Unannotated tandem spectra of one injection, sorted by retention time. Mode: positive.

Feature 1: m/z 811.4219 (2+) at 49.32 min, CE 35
Dominant (>50%) at m/z 736.7403 / 680.1949.
Major (15-50%) at m/z 737.4772 / 788.5057 / 680.9456 / 1165.5249.
Minor (4-15%) at m/z 666.3506 / 722.8133 / 1164.5210 / 1222.4944 / 793.3687 / 802.0818 / 1066.4656 / 723.4780.

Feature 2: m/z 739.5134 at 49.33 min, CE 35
Dominant (>50%) at m/z 598.4449.
Major (15-50%) at m/z 597.5762.

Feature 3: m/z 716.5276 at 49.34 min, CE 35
Dominant (>50%) at m/z 575.4200.

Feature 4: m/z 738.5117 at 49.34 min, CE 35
Dominant (>50%) at m/z 597.4092.

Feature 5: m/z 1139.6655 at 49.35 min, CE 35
Dominant (>50%) at m/z 1081.5184.
Major (15-50%) at m/z 1121.5400.
Minor (4-15%) at m/z 1010.4529.

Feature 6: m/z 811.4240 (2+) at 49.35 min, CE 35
Dominant (>50%) at m/z 737.0840 / 680.3599.
Major (15-50%) at m/z 736.4568 / 788.5334 / 1165.4915.
Minor (4-15%) at m/z 722.7682 / 666.2123 / 794.0023 / 1164.5244 / 1066.4843 / 793.1790 / 1222.5237 / 681.4242 / 1166.5195.

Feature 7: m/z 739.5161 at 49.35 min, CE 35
Dominant (>50%) at m/z 598.2958.

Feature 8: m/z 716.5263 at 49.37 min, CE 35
Dominant (>50%) at m/z 575.4252.

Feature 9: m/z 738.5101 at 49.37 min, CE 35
Dominant (>50%) at m/z 597.4040.

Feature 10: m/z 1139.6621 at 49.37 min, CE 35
Dominant (>50%) at m/z 1081.5300.
Major (15-50%) at m/z 1121.5791.
Minor (4-15%) at m/z 1082.5779 / 1010.4703.

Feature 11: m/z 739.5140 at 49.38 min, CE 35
Dominant (>50%) at m/z 598.4328.
Major (15-50%) at m/z 597.5812.

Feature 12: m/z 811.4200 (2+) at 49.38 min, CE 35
Dominant (>50%) at m/z 736.7368 / 680.3680.
Major (15-50%) at m/z 737.5477 / 788.5554 / 1165.5160 / 666.2627.
Minor (4-15%) at m/z 722.7773 / 794.0517 / 1222.5291 / 1164.5267 / 1066.4092 / 723.5193 / 1166.5646 / 728.0493.

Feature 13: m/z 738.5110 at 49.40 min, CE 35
Dominant (>50%) at m/z 597.4303.

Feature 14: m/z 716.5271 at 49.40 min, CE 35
Dominant (>50%) at m/z 575.4335.

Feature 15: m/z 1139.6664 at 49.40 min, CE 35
Dominant (>50%) at m/z 1081.5549.
Major (15-50%) at m/z 1121.5880.
Minor (4-15%) at m/z 1010.5430.

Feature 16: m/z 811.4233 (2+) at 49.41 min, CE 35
Dominant (>50%) at m/z 736.7677 / 680.5191.
Major (15-50%) at m/z 737.5107 / 788.3964 / 1165.5283 / 722.9615.
Minor (4-15%) at m/z 666.5043 / 789.0976 / 1164.6685 / 793.6216 / 679.7452 / 1222.5444 / 1066.4744 / 1166.5298.

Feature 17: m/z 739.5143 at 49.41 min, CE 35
Dominant (>50%) at m/z 598.4432.
Major (15-50%) at m/z 597.5549.

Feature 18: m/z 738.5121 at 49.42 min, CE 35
Dominant (>50%) at m/z 597.5031.

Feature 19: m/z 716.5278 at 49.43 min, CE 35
Dominant (>50%) at m/z 575.4497.

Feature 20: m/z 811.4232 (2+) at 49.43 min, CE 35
Dominant (>50%) at m/z 736.7753 / 680.2307.
Major (15-50%) at m/z 737.4770 / 1165.5098 / 722.9880 / 788.3306 / 680.9854 / 666.2433.
Minor (4-15%) at m/z 793.6290 / 1066.4546 / 1222.6069 / 1164.4575 / 788.9564 / 1166.5171.

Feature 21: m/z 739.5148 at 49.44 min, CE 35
Dominant (>50%) at m/z 598.4576.
Major (15-50%) at m/z 597.6507.

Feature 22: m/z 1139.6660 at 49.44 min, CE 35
Dominant (>50%) at m/z 1081.5159.
Major (15-50%) at m/z 1121.5779.
Minor (4-15%) at m/z 1010.4918.

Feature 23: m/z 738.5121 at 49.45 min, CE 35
Dominant (>50%) at m/z 597.3810.

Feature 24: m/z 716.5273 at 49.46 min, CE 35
Dominant (>50%) at m/z 575.4346.

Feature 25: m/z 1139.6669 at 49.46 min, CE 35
Dominant (>50%) at m/z 1081.5703.
Major (15-50%) at m/z 1121.5930.

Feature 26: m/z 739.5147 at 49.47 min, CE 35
Dominant (>50%) at m/z 598.3986.
Major (15-50%) at m/z 597.4140.

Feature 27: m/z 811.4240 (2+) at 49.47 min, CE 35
Dominant (>50%) at m/z 736.7288 / 680.5293.
Major (15-50%) at m/z 737.4670 / 788.5018 / 1165.5204 / 723.0370.
Minor (4-15%) at m/z 666.5942 / 1222.6029 / 1164.4937 / 1066.4004 / 679.8395 / 793.3960 / 794.1256 / 665.9481.

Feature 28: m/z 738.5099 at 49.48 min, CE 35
Dominant (>50%) at m/z 597.4416.

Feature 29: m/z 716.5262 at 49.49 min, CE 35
Dominant (>50%) at m/z 575.4048.

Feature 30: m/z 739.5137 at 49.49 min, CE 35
Dominant (>50%) at m/z 598.4520.
Major (15-50%) at m/z 597.6039.

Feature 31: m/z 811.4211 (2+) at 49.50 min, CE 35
Dominant (>50%) at m/z 736.9457.
Major (15-50%) at m/z 680.3726 / 788.5335 / 1165.5530.
Minor (4-15%) at m/z 666.3527 / 722.8279 / 1164.5439 / 793.6590 / 1166.6425 / 1222.5421 / 737.9736 / 1065.5293 / 728.1324 / 1066.5372.

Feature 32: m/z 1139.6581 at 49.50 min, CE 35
Dominant (>50%) at m/z 1081.5580.
Major (15-50%) at m/z 1121.5690.
Minor (4-15%) at m/z 1010.5303.

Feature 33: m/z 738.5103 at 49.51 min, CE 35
Dominant (>50%) at m/z 597.4019.

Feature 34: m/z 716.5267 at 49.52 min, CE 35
Dominant (>50%) at m/z 575.4208.

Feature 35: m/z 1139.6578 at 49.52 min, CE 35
Dominant (>50%) at m/z 1081.5225.
Major (15-50%) at m/z 1121.5614.
Minor (4-15%) at m/z 1010.4839.

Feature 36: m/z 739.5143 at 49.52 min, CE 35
Dominant (>50%) at m/z 598.3250.

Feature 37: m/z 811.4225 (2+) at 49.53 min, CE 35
Dominant (>50%) at m/z 736.9586.
Major (15-50%) at m/z 680.3588 / 788.4854.
Minor (4-15%) at m/z 722.9853 / 1165.5734 / 666.1575 / 1164.6221 / 793.6089 / 1066.4060 / 1222.4956 / 737.9454 / 1166.5538.

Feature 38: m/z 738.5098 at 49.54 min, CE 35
Dominant (>50%) at m/z 597.4573.

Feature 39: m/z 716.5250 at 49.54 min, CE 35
Dominant (>50%) at m/z 575.3990.

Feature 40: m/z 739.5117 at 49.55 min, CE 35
Dominant (>50%) at m/z 598.4297.
Major (15-50%) at m/z 597.5099.

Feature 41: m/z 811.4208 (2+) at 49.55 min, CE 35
Dominant (>50%) at m/z 736.9131.
Major (15-50%) at m/z 680.5139 / 1165.5563.
Minor (4-15%) at m/z 788.3064 / 722.9444 / 666.5364 / 793.6418 / 679.8216 / 1164.5255 / 1222.5945 / 728.1974 / 1221.7034 / 1066.4866 / 737.8848.

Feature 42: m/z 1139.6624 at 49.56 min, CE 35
Dominant (>50%) at m/z 1081.5299.
Major (15-50%) at m/z 1121.5800.

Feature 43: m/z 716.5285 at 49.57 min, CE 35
Dominant (>50%) at m/z 575.4167.

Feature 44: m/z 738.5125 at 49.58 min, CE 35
Dominant (>50%) at m/z 597.4055.

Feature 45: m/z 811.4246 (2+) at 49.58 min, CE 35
Dominant (>50%) at m/z 736.8170 / 680.3878.
Major (15-50%) at m/z 788.4964 / 737.5068 / 1165.5240 / 722.9450.
Minor (4-15%) at m/z 666.4623 / 793.5991 / 1066.4785 / 1164.5085 / 1222.5548 / 1166.6218.

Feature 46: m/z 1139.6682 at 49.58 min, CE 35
Dominant (>50%) at m/z 1081.5034.
Major (15-50%) at m/z 1121.5657.
Minor (4-15%) at m/z 1010.5729.

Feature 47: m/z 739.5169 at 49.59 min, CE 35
Dominant (>50%) at m/z 598.4575.
Major (15-50%) at m/z 597.5374.

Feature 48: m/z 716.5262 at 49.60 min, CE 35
Dominant (>50%) at m/z 575.4158.

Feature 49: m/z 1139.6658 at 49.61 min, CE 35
Dominant (>50%) at m/z 1081.5801.
Major (15-50%) at m/z 1121.5789.

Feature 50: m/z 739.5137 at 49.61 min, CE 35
Dominant (>50%) at m/z 598.3152.

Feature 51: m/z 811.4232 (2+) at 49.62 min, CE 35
Dominant (>50%) at m/z 737.0325 / 680.4005.
Major (15-50%) at m/z 788.5211 / 736.4049 / 1165.4755.
Minor (4-15%) at m/z 666.1934 / 722.8707 / 793.5677 / 1066.4109 / 1164.4191 / 1166.5000 / 728.1704 / 1222.5350 / 737.9450.

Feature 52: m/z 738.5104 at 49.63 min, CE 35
Dominant (>50%) at m/z 597.3972.

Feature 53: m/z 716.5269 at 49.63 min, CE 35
Dominant (>50%) at m/z 575.5378.

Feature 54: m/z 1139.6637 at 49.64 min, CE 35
Dominant (>50%) at m/z 1081.5748.
Major (15-50%) at m/z 1121.5907.

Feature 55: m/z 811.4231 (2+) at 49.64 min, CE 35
Dominant (>50%) at m/z 736.9101 / 680.3932.
Major (15-50%) at m/z 788.5445.
Minor (4-15%) at m/z 1165.5060 / 722.9750 / 666.3320 / 793.6718 / 1222.4678 / 1164.4531 / 1066.5052 / 1166.5879 / 802.0783 / 728.4857.

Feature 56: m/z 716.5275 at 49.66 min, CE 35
Dominant (>50%) at m/z 575.4506.

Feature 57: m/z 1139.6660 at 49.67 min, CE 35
Dominant (>50%) at m/z 1081.5496.
Major (15-50%) at m/z 1121.5608.
Minor (4-15%) at m/z 1010.4341.

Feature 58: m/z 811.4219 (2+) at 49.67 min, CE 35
Dominant (>50%) at m/z 736.8237 / 680.4362.
Major (15-50%) at m/z 788.5805 / 737.5052 / 1165.5479.
Minor (4-15%) at m/z 666.2796 / 722.8482 / 793.6906 / 1164.6868 / 1222.5415 / 1066.4985 / 728.1242 / 1166.4844.

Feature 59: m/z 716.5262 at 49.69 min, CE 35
Dominant (>50%) at m/z 575.4140.

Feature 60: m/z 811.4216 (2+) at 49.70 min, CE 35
Dominant (>50%) at m/z 736.9127.
Major (15-50%) at m/z 680.2282.
Minor (4-15%) at m/z 1165.5098 / 722.9665 / 680.9793 / 788.2650 / 666.5706 / 793.6216 / 1222.5396 / 788.9432 / 1164.4875 / 1066.4252 / 1166.5175.

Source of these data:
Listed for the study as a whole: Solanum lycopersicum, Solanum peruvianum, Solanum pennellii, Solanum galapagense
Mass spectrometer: LTQ-FT (Thermo Fisher Scientific)
Sample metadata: cultivar: LA1589; organism: Solanum pimpinellifolium; tissue: fruit
Dataset: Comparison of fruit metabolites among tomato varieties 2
